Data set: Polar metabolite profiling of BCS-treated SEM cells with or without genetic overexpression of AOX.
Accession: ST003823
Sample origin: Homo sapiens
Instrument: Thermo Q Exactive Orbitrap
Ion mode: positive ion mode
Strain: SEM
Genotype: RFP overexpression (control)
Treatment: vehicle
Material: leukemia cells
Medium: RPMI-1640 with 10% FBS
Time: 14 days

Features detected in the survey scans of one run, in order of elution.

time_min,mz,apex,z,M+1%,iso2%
3.35,314.146,7.1e4,-,-,-
3.35,239.175,7.0e4,-,-,-
3.35,204.122,6.8e4,-,-,-
3.35,253.179,6.6e4,-,-,-
3.35,79.021,6.1e4,-,-,-
3.35,167.094,5.7e4,-,-,-
3.35,297.107,5.6e4,-,-,-
3.35,285.205,5.2e4,-,-,-
3.38,912.841,3.0e5,1,38,20
3.38,130.050,1.4e5,-,-,-
3.38,325.101,1.4e5,-,-,-
3.38,232.081,9.4e4,-,-,-
3.38,242.222,7.4e4,-,-,-
3.38,193.002,6.1e4,-,-,-
3.38,528.910,5.8e4,-,-,-
3.38,344.115,4.6e4,-,-,-
3.40,900.852,1.3e5,1,41,-
3.40,154.086,9.3e4,-,-,-
3.40,270.154,8.0e4,-,-,-
3.40,615.987,7.3e4,-,-,-
3.40,203.062,5.8e4,-,-,-
3.40,162.076,5.2e4,-,-,-
3.40,663.020,4.4e4,-,-,-
3.43,911.846,3.0e5,-,-,-
3.43,894.844,2.8e5,-,-,-
3.43,896.841,1.2e5,1,49,-
3.43,255.097,1.1e5,-,-,-
3.43,327.046,1.1e5,-,-,-
3.43,502.242,9.3e4,-,-,-
3.43,907.885,9.0e4,-,-,-
3.43,272.060,8.1e4,-,-,-
3.43,271.044,7.9e4,-,-,-
3.43,118.122,7.3e4,-,-,-
3.43,344.205,5.9e4,-,-,-
3.43,175.148,5.6e4,-,-,-
3.43,227.211,5.5e4,-,-,-
3.45,136.062,2.2e5,-,-,-
3.45,187.107,1.4e5,-,-,-
3.45,147.076,1.1e5,-,-,-
3.45,422.975,1.0e5,-,-,-
3.45,290.268,8.6e4,-,-,-
3.45,271.318,8.2e4,-,-,-
3.45,87.044,7.1e4,-,-,-
3.45,206.102,7.1e4,-,-,-
3.45,123.099,6.3e4,-,-,-
3.45,279.058,6.1e4,-,-,-
3.45,140.070,6.1e4,-,-,-
3.45,75.055,4.6e4,-,-,-
3.45,555.924,4.2e4,-,-,-
3.47,599.055,2.7e5,-,-,-
3.47,905.888,2.4e5,-,-,-
3.47,532.014,1.9e5,-,-,-
3.47,515.411,7.8e4,-,-,-
3.47,531.407,6.8e4,-,-,-
3.47,256.154,6.0e4,-,-,-
3.47,328.108,5.5e4,-,-,-
3.47,159.076,5.5e4,-,-,-
3.47,121.076,5.2e4,-,-,-
3.47,158.190,4.5e4,-,-,-
3.50,329.096,1.8e5,-,-,-
3.50,137.071,1.7e5,-,-,-
3.50,529.014,1.5e5,-,-,-
3.50,169.060,1.5e5,-,-,-
3.50,97.652,1.1e5,-,-,-
3.50,134.081,7.8e4,-,-,-
3.50,97.101,6.2e4,-,-,-
3.50,123.040,5.2e4,-,-,-
3.50,270.115,5.0e4,-,-,-
3.52,895.847,1.0e5,-,-,-
3.52,186.076,8.6e4,-,-,-
3.52,125.107,6.7e4,-,-,-
3.52,207.159,6.1e4,-,-,-
3.52,207.017,6.0e4,-,-,-
3.52,365.205,5.7e4,-,-,-
3.52,202.143,5.5e4,-,-,-
3.55,270.315,3.4e5,-,-,-
3.55,121.039,2.6e5,-,-,-
3.55,347.143,2.4e5,-,-,-
3.55,201.087,1.7e5,-,-,-
3.55,613.992,1.5e5,-,-,-
3.55,194.084,1.4e5,-,-,-
3.55,315.087,1.3e5,-,-,-
3.55,393.063,1.3e5,-,-,-
3.55,295.210,1.1e5,-,-,-
3.55,184.073,8.0e4,-,-,-
3.55,272.137,7.9e4,-,-,-
3.55,157.072,7.8e4,-,-,-
3.55,506.255,7.3e4,-,-,-
3.55,442.910,7.1e4,-,-,-
3.55,306.081,6.9e4,-,-,-
3.55,85.028,6.8e4,-,-,-
3.55,137.096,6.7e4,-,-,-
3.55,84.044,6.6e4,-,-,-
3.55,169.097,6.3e4,-,-,-
3.55,184.038,5.9e4,-,-,-
3.55,100.063,5.7e4,-,-,-
3.55,186.089,5.6e4,-,-,-
3.55,191.143,5.5e4,-,-,-
3.55,356.278,5.4e4,-,-,-
3.55,214.099,5.4e4,-,-,-
3.55,221.138,5.3e4,-,-,-
3.55,107.070,4.8e4,-,-,-
3.55,225.148,4.1e4,-,-,-
3.57,290.086,3.8e5,-,-,-
3.57,139.050,3.3e5,-,-,-
3.57,906.891,1.0e5,-,-,-
3.57,116.070,8.1e4,-,-,-
3.57,311.184,6.1e4,-,-,-
3.57,279.179,5.9e4,-,-,-
3.57,123.091,5.8e4,-,-,-
3.57,219.174,5.7e4,-,-,-
3.57,126.055,5.7e4,-,-,-
3.57,611.179,5.2e4,-,-,-
3.57,685.196,4.7e4,-,-,-
3.57,775.594,4.1e4,-,-,-
3.60,523.954,2.4e5,1,28,21
3.60,481.940,7.5e4,-,-,-
3.60,139.988,7.2e4,-,-,-
3.60,168.084,6.8e4,-,-,-
3.60,427.102,6.1e4,-,-,-
3.60,235.169,6.0e4,-,-,-
3.60,109.101,5.4e4,-,-,-
3.60,133.101,5.3e4,-,-,-
3.60,245.193,4.5e4,-,-,-
3.60,171.109,4.4e4,-,-,-
3.62,152.070,4.9e5,-,-,-
3.62,214.090,2.1e5,-,-,-
3.62,454.923,7.7e4,-,-,-
3.62,706.531,5.3e4,-,-,-
3.62,283.174,5.1e4,-,-,-
3.62,284.039,4.7e4,-,-,-
3.65,127.086,3.9e5,-,-,-
3.65,487.003,2.6e5,-,-,-
3.65,302.049,2.5e5,-,-,-
3.65,134.060,8.5e4,-,-,-
3.65,450.965,8.3e4,-,-,-
3.65,681.475,6.0e4,-,-,-
3.65,157.060,5.7e4,-,-,-
3.65,287.221,4.9e4,-,-,-
3.67,213.098,3.1e5,-,-,-
3.67,381.019,2.7e5,1,24,-
3.67,235.007,1.6e5,-,-,-
3.67,269.046,1.5e5,-,-,-
3.67,385.047,1.1e5,-,-,-
3.67,219.056,7.9e4,-,-,-
3.67,400.241,4.8e4,-,-,-
3.69,113.071,5.8e5,-,-,-
3.69,111.055,2.4e5,-,-,-
3.69,168.065,2.1e5,-,-,-
3.69,359.107,1.9e5,-,-,-
3.69,146.117,1.6e5,-,-,-
3.69,131.034,1.5e5,-,-,-
3.69,446.946,9.6e4,-,-,-
3.69,95.060,9.5e4,-,-,-
3.69,150.055,9.0e4,-,-,-
3.69,377.143,7.1e4,-,-,-
3.69,461.205,5.6e4,-,-,-
3.69,123.117,5.5e4,-,-,-
3.69,164.055,5.2e4,-,-,-
3.69,277.200,5.1e4,-,-,-
3.69,230.174,4.1e4,-,-,-
3.72,195.076,1.6e5,-,-,-
3.72,209.101,1.0e5,-,-,-
3.72,445.730,7.4e4,-,-,-
3.72,182.066,6.6e4,-,-,-
3.72,253.179,5.9e4,-,-,-
3.72,177.054,5.6e4,-,-,-
3.72,230.247,4.7e4,-,-,-
3.72,172.169,4.7e4,-,-,-
3.72,446.044,4.4e4,-,-,-
3.72,388.252,4.2e4,-,-,-
3.74,647.454,1.2e5,-,-,-
3.74,488.007,5.3e4,-,-,-
3.77,272.112,8.6e4,-,-,-
3.77,171.076,7.9e4,-,-,-
3.77,175.144,6.6e4,-,-,-
3.77,175.148,4.6e4,-,-,-
3.79,233.157,3.5e5,-,-,-
3.79,179.106,4.5e4,-,-,-
3.79,400.253,4.5e4,-,-,-
3.79,538.163,4.5e4,-,-,-
3.79,158.081,3.9e4,-,-,-
3.82,171.101,6.2e4,-,-,-
3.82,157.072,6.0e4,-,-,-
3.82,276.070,5.9e4,-,-,-
3.82,344.226,5.1e4,-,-,-
3.82,294.226,4.5e4,-,-,-
3.82,90.547,4.1e4,-,-,-
3.82,199.096,4.1e4,-,-,-
3.82,232.117,4.0e4,-,-,-
3.84,474.007,3.4e5,-,-,-
3.84,411.942,2.2e5,-,-,-
3.84,226.074,1.3e5,-,-,-
3.84,242.284,8.3e4,-,-,-
3.84,452.320,7.1e4,-,-,-
3.84,446.952,5.9e4,-,-,-
3.84,330.007,5.3e4,-,-,-
3.87,199.026,4.3e5,1,11,-
3.87,446.229,7.8e4,-,-,-
3.87,144.102,4.4e4,-,-,-
3.87,326.252,4.0e4,-,-,-
3.89,270.060,4.9e5,1,14,-
3.89,412.934,1.9e5,-,-,-
3.89,143.081,1.5e5,-,-,-
3.89,760.212,5.0e4,-,-,-
3.89,476.003,4.9e4,-,-,-
3.89,90.547,4.6e4,-,-,-
3.89,154.086,4.5e4,-,-,-
3.91,446.026,1.2e5,-,-,-
3.91,447.011,9.4e4,-,-,-
3.91,331.146,9.0e4,-,-,-
3.91,475.011,8.5e4,-,-,-
3.91,450.971,7.5e4,-,-,-
3.91,258.073,7.4e4,-,-,-
3.91,126.091,4.3e4,-,-,-
3.91,227.102,4.1e4,-,-,-
3.94,88.075,6.2e5,-,-,-
3.94,201.023,1.4e5,-,-,-
3.94,181.016,1.0e5,-,-,-
3.94,611.179,6.0e4,-,-,-
3.94,322.293,4.9e4,-,-,-
3.94,308.278,4.3e4,-,-,-
3.96,215.066,8.3e4,-,-,-
3.96,159.112,5.2e4,-,-,-
3.99,213.086,3.1e5,-,-,-
3.99,445.925,1.1e5,-,-,-
3.99,103.050,7.3e4,-,-,-
3.99,394.350,6.0e4,-,-,-
3.99,252.997,5.8e4,-,-,-
3.99,90.546,5.1e4,-,-,-
3.99,252.188,4.7e4,-,-,-
4.01,445.943,6.1e5,-,-,-
4.01,449.967,4.5e5,-,-,-
4.01,172.060,4.2e5,1,9,-
4.01,230.065,3.9e5,-,-,-
4.01,150.112,2.9e5,-,-,-
4.01,175.082,2.8e5,-,-,-
4.01,232.081,2.4e5,-,-,-
4.01,212.055,5.8e4,-,-,-
4.01,261.241,5.8e4,-,-,-
4.01,279.179,5.3e4,-,-,-
4.01,165.091,4.3e4,-,-,-
4.01,142.122,4.3e4,-,-,-
4.01,173.055,4.3e4,-,-,-
4.04,140.107,6.8e4,-,-,-
4.04,191.067,6.6e4,-,-,-
4.04,328.108,4.3e4,-,-,-
4.04,227.164,4.3e4,-,-,-
4.06,115.050,6.9e4,-,-,-
4.06,200.091,6.1e4,-,-,-
4.06,230.174,5.7e4,-,-,-
4.09,206.066,4.4e4,-,-,-
4.11,445.934,2.2e5,-,-,-
4.11,155.045,1.1e5,-,-,-
4.11,197.128,8.7e4,-,-,-
4.11,151.086,6.4e4,-,-,-
4.11,119.085,4.1e4,-,-,-
4.11,162.076,4.0e4,-,-,-
4.13,446.008,5.1e5,-,-,-
4.13,428.949,2.3e5,-,-,-
4.13,127.039,1.5e5,-,-,-
4.13,157.097,1.2e5,-,-,-
4.13,446.026,1.1e5,-,-,-
4.13,396.959,1.1e5,-,-,-
4.13,445.722,6.6e4,-,-,-
4.13,403.303,6.6e4,-,-,-
4.13,870.938,5.5e4,-,-,-
4.13,294.115,5.2e4,-,-,-
4.13,215.102,4.9e4,-,-,-
4.13,154.049,4.8e4,-,-,-
4.16,445.950,5.3e5,-,-,-
4.16,136.061,1.5e5,-,-,-
4.16,842.942,1.5e5,-,-,-
4.16,335.104,1.4e5,-,-,-
4.16,449.979,1.3e5,-,-,-
4.16,111.493,1.3e5,-,-,-
4.16,290.268,8.1e4,-,-,-
4.16,175.089,6.7e4,-,-,-
4.16,459.991,6.1e4,-,-,-
4.16,336.325,6.0e4,-,-,-
4.16,421.321,5.3e4,-,-,-
4.16,384.292,5.0e4,-,-,-
4.16,418.946,4.3e4,-,-,-
4.16,391.296,4.2e4,-,-,-
4.16,229.154,4.2e4,-,-,-
4.16,310.229,4.1e4,-,-,-
4.16,185.164,4.0e4,-,-,-
4.18,257.062,6.6e4,-,-,-
4.18,228.122,5.1e4,-,-,-
4.18,219.174,5.1e4,-,-,-
4.18,161.066,4.6e4,-,-,-
4.18,581.007,4.4e4,-,-,-
4.18,584.019,4.1e4,-,-,-
4.18,380.983,4.0e4,-,-,-
4.23,74.060,2.0e5,-,-,-
4.23,114.055,1.1e5,-,-,-
4.23,112.039,7.8e4,-,-,-
4.23,294.053,6.6e4,-,-,-
4.23,502.003,6.4e4,-,-,-
4.23,90.108,4.9e4,-,-,-
4.23,261.242,4.2e4,-,-,-
4.26,283.189,5.1e4,-,-,-
4.26,128.107,4.8e4,-,-,-
4.26,81.044,4.7e4,-,-,-
4.26,152.128,4.3e4,-,-,-
4.26,102.091,4.2e4,-,-,-
4.26,197.117,4.2e4,-,-,-
4.26,758.559,3.9e4,-,-,-
4.28,843.937,1.3e5,-,-,-
4.28,482.402,7.6e4,-,-,-
4.28,253.154,6.3e4,-,-,-
4.28,174.076,5.6e4,-,-,-
4.28,237.195,5.6e4,-,-,-
4.28,297.241,5.5e4,-,-,-
4.28,212.100,4.4e4,-,-,-
4.28,120.068,4.0e4,-,-,-
4.28,180.982,4.0e4,-,-,-
4.31,130.050,3.2e5,-,-,-
4.31,344.115,1.1e5,-,-,-
4.31,294.226,5.1e4,-,-,-
4.33,158.190,2.3e5,-,-,-
4.33,758.211,8.7e4,1,55,41
4.33,246.113,7.2e4,-,-,-
4.33,71.085,7.0e4,-,-,-
4.33,832.234,5.6e4,-,-,-
4.33,116.143,5.0e4,-,-,-
4.33,221.138,4.4e4,-,-,-
4.33,223.168,4.2e4,-,-,-
4.33,252.188,4.1e4,-,-,-
4.35,841.939,3.7e5,-,-,-
4.35,414.027,2.4e5,-,-,-
4.35,446.223,7.7e4,-,-,-
4.35,285.070,4.8e4,-,-,-
4.35,121.086,4.0e4,-,-,-
4.35,179.106,3.9e4,-,-,-
4.38,155.081,3.3e5,-,-,-
4.38,143.081,3.2e5,-,-,-
4.38,335.005,1.6e5,-,-,-
4.38,283.174,5.2e4,-,-,-
4.38,418.946,4.6e4,-,-,-
4.38,215.138,4.4e4,-,-,-
4.40,569.170,9.4e4,-,-,-
4.40,732.548,6.5e4,-,-,-
4.40,685.195,6.2e4,-,-,-
4.40,328.009,5.6e4,-,-,-
4.40,276.194,5.1e4,-,-,-
4.40,199.096,4.0e4,-,-,-
4.43,114.066,2.3e5,-,-,-
4.43,199.983,2.1e5,-,-,-
4.43,164.143,6.5e4,-,-,-
4.43,290.123,5.3e4,-,-,-
4.43,137.070,4.2e4,-,-,-
4.43,202.143,3.9e4,-,-,-
4.45,137.059,2.4e5,-,-,-
4.45,869.936,1.1e5,-,-,-
4.45,354.118,5.5e4,-,-,-
4.45,247.226,5.2e4,-,-,-
4.45,392.982,5.1e4,-,-,-
4.48,210.133,2.4e5,-,-,-
4.48,90.108,9.7e4,-,-,-
4.48,219.056,6.9e4,-,-,-
4.48,203.055,6.0e4,-,-,-
4.48,214.071,5.5e4,-,-,-
4.48,279.179,5.4e4,-,-,-
4.48,133.086,5.0e4,-,-,-
4.48,400.254,4.9e4,-,-,-
4.48,142.122,4.7e4,-,-,-
4.48,326.252,4.7e4,-,-,-
4.50,338.340,4.0e5,-,-,-
4.50,141.113,1.0e5,-,-,-
4.50,140.107,8.7e4,-,-,-
4.50,184.096,7.8e4,-,-,-
4.50,216.122,4.9e4,-,-,-
4.50,332.148,4.3e4,-,-,-
4.50,169.018,4.3e4,-,-,-
4.52,150.000,1.1e5,-,-,-
4.52,112.075,5.0e4,-,-,-
4.52,159.149,4.7e4,-,-,-
4.52,493.979,4.0e4,-,-,-
4.55,491.981,3.0e5,-,-,-
4.55,446.001,2.1e5,-,-,-
4.55,721.500,5.8e4,-,-,-
4.55,144.065,4.6e4,-,-,-
4.55,123.091,4.5e4,-,-,-
4.55,240.151,4.2e4,-,-,-
4.55,175.082,4.0e4,-,-,-
4.57,247.114,1.1e5,-,-,-
4.57,576.001,7.1e4,-,-,-
4.57,356.278,5.2e4,-,-,-
4.57,144.101,5.0e4,-,-,-
4.60,218.138,2.1e5,-,-,-
4.60,382.980,7.8e4,-,-,-
4.60,746.564,4.8e4,-,-,-
4.60,191.027,4.4e4,-,-,-
4.60,133.101,4.3e4,-,-,-
4.62,414.223,1.3e5,-,-,-
4.62,90.108,1.2e5,-,-,-
4.62,115.086,9.4e4,-,-,-
4.62,810.002,9.1e4,-,-,-
4.62,213.148,4.1e4,-,-,-
